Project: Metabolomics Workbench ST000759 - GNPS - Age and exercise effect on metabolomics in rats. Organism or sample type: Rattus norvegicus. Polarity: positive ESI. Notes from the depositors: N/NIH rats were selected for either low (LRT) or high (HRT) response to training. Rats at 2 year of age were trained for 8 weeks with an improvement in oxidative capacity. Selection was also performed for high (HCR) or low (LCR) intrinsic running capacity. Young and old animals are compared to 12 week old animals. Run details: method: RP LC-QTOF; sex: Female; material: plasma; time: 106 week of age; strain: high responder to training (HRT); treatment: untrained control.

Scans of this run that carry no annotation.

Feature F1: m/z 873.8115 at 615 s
(573.485,287)
(574.489,533)
(575.501,498)
(576.504,849)
(577.517,445)
(578.520,779)
(599.501,531)
(600.504,1000)
(602.520,153)
(856.743,688)

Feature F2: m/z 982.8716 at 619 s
(100.113,11)
(102.129,234)
(982.870,1000)

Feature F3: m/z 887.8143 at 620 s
(587.500,238)
(588.505,463)
(589.518,531)
(590.521,1000)
(599.503,273)
(600.506,569)
(601.516,171)
(602.521,344)
(614.520,212)
(870.761,679)

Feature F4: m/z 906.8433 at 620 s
(74.099,21)
(88.115,19)
(102.129,312)
(575.499,13)
(624.490,14)
(906.839,1000)

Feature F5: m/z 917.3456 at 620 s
(611.878,47)
(612.884,632)
(613.890,354)
(614.895,29)
(917.342,1000)

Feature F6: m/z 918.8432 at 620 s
(88.114,565)
(613.889,165)
(614.892,26)
(918.842,1000)

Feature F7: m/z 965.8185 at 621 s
(59.064,45)
(604.541,9)
(644.487,20)
(880.740,174)
(905.744,11)
(930.831,7)
(948.869,7)
(962.719,17)
(965.821,1000)

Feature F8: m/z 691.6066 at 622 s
(369.352,294)
(370.355,801)
(371.358,1000)
(372.363,409)
(691.608,833)

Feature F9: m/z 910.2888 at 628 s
(605.834,80)
(606.843,111)
(607.846,158)
(609.862,70)
(610.862,102)
(611.874,27)
(612.881,39)
(817.495,34)
(905.748,371)
(910.295,1000)

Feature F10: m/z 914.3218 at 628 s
(591.533,50)
(592.535,66)
(609.863,206)
(610.869,225)
(611.876,182)
(612.882,96)
(613.882,32)
(626.513,16)
(896.771,40)
(914.323,1000)

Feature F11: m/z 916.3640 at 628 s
(610.870,93)
(611.876,1000)
(612.882,955)
(613.886,397)
(614.892,50)
(616.531,49)
(618.552,46)

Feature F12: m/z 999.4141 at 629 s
(88.114,170)
(89.108,69)
(100.118,80)
(102.130,269)
(917.746,177)
(931.762,45)
(982.736,137)
(999.428,1000)

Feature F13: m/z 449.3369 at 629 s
(59.064,1000)
(88.112,112)
(89.118,90)
(102.129,337)
(149.025,58)
(449.343,699)

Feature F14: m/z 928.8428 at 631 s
(577.516,245)
(578.520,632)
(579.524,539)
(627.529,181)
(628.535,385)
(629.540,485)
(631.558,146)
(654.551,432)
(655.554,573)
(911.793,1000)

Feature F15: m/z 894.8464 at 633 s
(88.114,150)
(549.509,19)
(552.510,18)
(575.491,24)
(577.513,35)
(578.518,43)
(597.483,19)
(829.663,17)
(859.707,18)
(894.842,1000)

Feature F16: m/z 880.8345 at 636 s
(577.511,178)
(578.515,481)
(579.522,827)
(580.527,1000)
(581.533,683)
(582.539,179)
(604.533,160)
(605.539,494)
(606.542,679)
(607.544,496)

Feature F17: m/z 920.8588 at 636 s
(88.114,122)
(575.492,13)
(575.508,14)
(577.516,22)
(578.517,11)
(623.500,8)
(647.501,12)
(860.768,10)
(881.754,50)
(920.856,1000)

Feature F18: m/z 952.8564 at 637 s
(603.533,144)
(605.548,994)
(625.519,182)
(631.563,933)
(633.575,277)
(651.532,963)
(653.549,763)
(655.563,140)
(679.562,134)
(935.800,1000)

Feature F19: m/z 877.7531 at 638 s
(575.501,369)
(576.505,631)
(577.516,662)
(578.519,1000)
(579.532,349)
(580.535,610)
(603.532,569)
(604.536,997)
(606.551,54)
(860.772,86)

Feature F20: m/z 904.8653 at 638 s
(601.517,234)
(602.520,691)
(603.525,912)
(604.535,872)
(605.539,1000)
(606.551,633)
(607.555,720)
(630.551,156)
(631.557,271)
(887.792,325)

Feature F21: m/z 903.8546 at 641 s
(578.520,130)
(580.536,134)
(601.516,502)
(602.520,962)
(603.532,550)
(604.535,1000)
(605.547,372)
(606.550,707)
(630.551,272)
(886.791,283)

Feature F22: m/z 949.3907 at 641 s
(88.116,41)
(102.129,21)
(612.883,256)
(613.883,68)
(613.910,44)
(643.940,57)
(644.935,442)
(645.940,248)
(931.779,22)
(949.395,1000)

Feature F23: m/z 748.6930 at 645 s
(100.114,221)
(184.073,41)
(319.192,201)
(320.198,129)
(369.347,173)
(370.353,194)
(379.214,89)
(380.221,51)
(731.751,24)
(748.691,1000)

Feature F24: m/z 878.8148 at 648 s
(551.500,63)
(577.514,1000)
(579.529,973)
(605.545,927)
(607.560,64)
(861.784,58)
(878.808,944)

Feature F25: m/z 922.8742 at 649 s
(88.113,67)
(575.497,71)
(577.517,335)
(601.513,30)
(603.529,44)
(623.501,51)
(625.505,44)
(649.512,127)
(905.750,116)
(922.863,1000)

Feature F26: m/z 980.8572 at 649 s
(597.483,22)
(623.499,19)
(633.576,28)
(659.591,116)
(661.607,105)
(681.580,27)
(707.593,19)
(963.723,28)
(963.825,98)
(980.857,1000)

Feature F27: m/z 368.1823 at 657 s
(88.115,1000)
(102.129,74)
(214.156,108)
(281.107,246)
(281.202,862)
(307.972,129)
(308.090,516)
(368.182,141)

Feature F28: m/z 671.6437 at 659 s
(162.138,48)
(369.354,292)
(370.353,834)
(371.358,1000)
(372.361,524)
(671.641,554)

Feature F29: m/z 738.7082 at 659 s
(88.081,16)
(88.113,150)
(102.132,17)
(114.090,24)
(287.271,29)
(433.285,35)
(521.448,77)
(703.577,268)
(721.591,15)
(738.700,1000)

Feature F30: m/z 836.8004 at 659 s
(184.073,458)
(535.499,304)
(537.516,267)
(551.525,157)
(563.539,966)
(565.551,304)
(579.531,175)
(607.557,134)
(819.766,317)
(836.804,1000)

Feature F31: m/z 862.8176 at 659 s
(561.522,210)
(563.539,181)
(565.551,1000)
(575.501,177)
(577.517,55)
(589.554,674)
(591.568,64)
(603.530,79)
(845.791,108)
(862.816,983)

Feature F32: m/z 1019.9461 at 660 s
(161.131,23)
(369.350,393)
(649.578,17)
(731.667,29)
(737.683,33)
(937.820,387)
(959.790,28)
(961.793,36)
(1016.654,24)
(1019.948,1000)

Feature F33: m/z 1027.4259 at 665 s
(633.924,132)
(634.934,1000)
(635.938,115)
(760.015,125)
(1027.422,980)

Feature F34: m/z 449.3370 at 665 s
(59.064,609)
(88.116,94)
(95.087,30)
(102.130,132)
(181.035,42)
(366.213,44)
(367.150,59)
(387.078,46)
(389.189,92)
(449.337,1000)

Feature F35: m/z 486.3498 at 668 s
(88.114,502)
(102.128,46)
(399.245,31)
(469.314,31)
(486.356,1000)

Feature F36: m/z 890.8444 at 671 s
(575.499,154)
(589.551,244)
(591.568,244)
(593.584,1000)
(603.531,90)
(617.584,610)
(619.600,42)
(873.823,135)
(890.848,908)

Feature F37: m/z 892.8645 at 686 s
(577.517,206)
(591.568,191)
(593.583,1000)
(605.547,62)
(619.600,994)
(621.617,59)
(875.840,166)
(892.865,949)

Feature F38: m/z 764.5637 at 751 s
(102.129,108)
(184.072,10)
(413.261,7)
(579.533,103)
(764.573,1000)

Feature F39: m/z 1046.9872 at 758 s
(549.485,11)
(577.515,203)
(605.546,10)
(745.698,13)
(747.718,246)
(773.729,222)
(775.747,14)
(1046.997,1000)

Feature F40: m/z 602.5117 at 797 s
(88.113,1000)
(212.118,144)
(416.256,144)
(417.260,182)
(585.449,60)

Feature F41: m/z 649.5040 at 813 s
(88.113,155)
(562.401,1000)
(649.500,348)

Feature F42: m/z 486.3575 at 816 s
(88.114,320)
(102.129,26)
(399.249,17)
(486.354,1000)

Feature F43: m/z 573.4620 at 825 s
(59.063,127)
(88.113,20)
(413.270,21)
(415.267,27)
(453.182,41)
(513.175,26)
(513.244,25)
(538.502,37)
(556.419,21)
(573.462,1000)

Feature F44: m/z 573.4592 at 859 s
(59.063,146)
(88.114,18)
(356.294,16)
(415.272,40)
(453.179,28)
(513.175,20)
(513.241,24)
(538.492,32)
(556.414,28)
(573.461,1000)

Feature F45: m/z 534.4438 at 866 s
(88.113,419)
(102.128,74)
(143.015,77)
(145.013,130)
(331.211,169)
(397.040,133)
(439.125,143)
(517.215,122)
(517.413,1000)
(534.445,978)

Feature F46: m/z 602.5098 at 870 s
(88.113,1000)
(133.086,56)
(212.119,166)
(385.317,45)
(416.250,59)
(416.266,49)
(417.254,172)
(525.217,61)
(585.440,53)

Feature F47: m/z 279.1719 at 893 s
(88.113,101)
(98.976,1000)
(149.023,366)
(158.995,201)
(159.033,856)
(201.046,135)
(219.054,183)
(219.090,233)

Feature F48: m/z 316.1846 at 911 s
(88.114,281)
(102.128,161)
(215.158,34)
(255.998,40)
(256.963,82)
(263.235,32)
(272.010,64)
(281.245,125)
(299.258,62)
(316.187,1000)

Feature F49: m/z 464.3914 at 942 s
(74.098,1000)
(88.114,191)
(102.129,58)
(447.113,83)

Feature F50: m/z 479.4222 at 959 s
(88.114,1000)
(89.117,235)

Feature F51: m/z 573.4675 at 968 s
(59.063,163)
(88.114,19)
(413.262,39)
(415.278,15)
(453.181,50)
(513.141,15)
(513.175,15)
(538.487,31)
(556.410,19)
(573.464,1000)

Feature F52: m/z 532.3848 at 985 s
(143.016,254)
(329.214,320)
(515.354,88)
(515.411,1000)
(532.383,399)

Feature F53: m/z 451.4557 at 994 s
(59.063,470)
(60.083,110)
(88.114,237)
(102.128,1000)
(350.340,119)
(352.355,253)
(364.232,153)
(366.103,108)
(391.215,94)
(451.459,588)

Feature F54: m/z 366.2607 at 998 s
(88.113,636)
(201.046,109)
(279.093,1000)
(366.263,155)

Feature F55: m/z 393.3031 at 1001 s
(71.088,46)
(149.023,1000)
(150.027,939)
(151.028,600)
(167.034,118)
(168.037,118)
(169.039,90)
(280.163,80)
(281.164,104)

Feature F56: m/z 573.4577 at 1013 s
(59.063,172)
(415.269,36)
(453.183,73)
(513.127,67)
(513.190,27)
(513.230,43)
(537.206,26)
(538.488,29)
(556.413,55)
(573.466,1000)

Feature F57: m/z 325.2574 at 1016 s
(84.082,46)
(88.113,1000)
(208.169,89)
(223.105,78)
(238.156,154)
(242.186,103)
(264.982,119)
(283.170,79)

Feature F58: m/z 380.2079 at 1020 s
(88.113,145)
(102.128,1000)
(195.123,161)
(201.045,52)
(259.938,207)
(279.093,599)
(285.947,49)
(319.880,50)
(319.999,48)
(363.311,130)

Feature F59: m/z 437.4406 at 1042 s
(88.113,1000)
(102.129,41)
(149.022,139)
(150.026,67)
(256.965,193)
(350.341,124)
(377.197,179)
(392.288,213)
(437.445,783)

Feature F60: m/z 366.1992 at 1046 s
(88.113,648)
(201.045,116)
(279.093,1000)
(366.198,330)

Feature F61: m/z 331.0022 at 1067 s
(88.113,308)
(91.055,476)
(98.984,1000)
(149.023,722)
(150.027,467)
(176.988,431)
(206.090,303)
(252.996,284)
(314.146,970)
(330.999,914)

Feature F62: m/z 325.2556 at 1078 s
(88.113,1000)
(127.087,73)
(177.010,88)
(204.964,128)
(220.995,88)
(223.109,95)
(238.154,208)
(242.186,109)
(283.173,85)
(325.260,695)

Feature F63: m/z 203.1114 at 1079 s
(82.999,837)
(101.009,687)
(143.020,151)
(143.055,1000)
(161.066,48)
(203.113,345)

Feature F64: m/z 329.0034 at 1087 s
(98.985,849)
(174.993,426)
(176.985,238)
(176.997,136)
(180.978,59)
(208.865,72)
(250.996,186)
(252.994,481)
(312.155,101)
(329.004,1000)

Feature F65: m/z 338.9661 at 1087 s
(98.976,478)
(158.997,590)
(159.034,250)
(174.936,141)
(218.929,132)
(219.020,207)
(219.053,285)
(219.092,117)
(256.965,617)
(338.966,1000)

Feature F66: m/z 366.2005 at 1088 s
(88.113,395)
(201.045,102)
(245.982,49)
(279.094,1000)
(282.191,56)
(283.180,48)
(306.157,79)

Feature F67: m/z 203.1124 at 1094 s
(82.999,911)
(101.009,767)
(111.003,66)
(143.021,136)
(143.055,1000)
(161.066,43)
(203.111,375)

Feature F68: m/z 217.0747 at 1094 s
(54.990,49)
(98.977,1000)
(111.043,41)
(114.921,50)
(155.069,55)
(157.017,505)
(158.014,45)
(159.031,82)
(172.958,46)
(173.079,67)

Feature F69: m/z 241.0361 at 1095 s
(98.976,98)
(180.977,1000)
(181.016,55)
(199.150,55)
(241.034,65)

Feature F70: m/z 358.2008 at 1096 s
(256.963,107)
(341.093,1000)
(358.201,101)

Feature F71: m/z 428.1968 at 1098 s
(88.113,953)
(100.112,342)
(102.129,787)
(307.906,133)
(323.888,119)
(324.031,211)
(367.885,84)
(383.325,143)
(411.277,99)
(428.199,1000)

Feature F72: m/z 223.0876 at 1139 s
(102.969,617)
(103.957,51)
(121.029,76)
(134.906,46)
(149.024,1000)
(162.930,70)
(162.988,91)
(163.025,233)
(177.054,301)
(178.893,47)
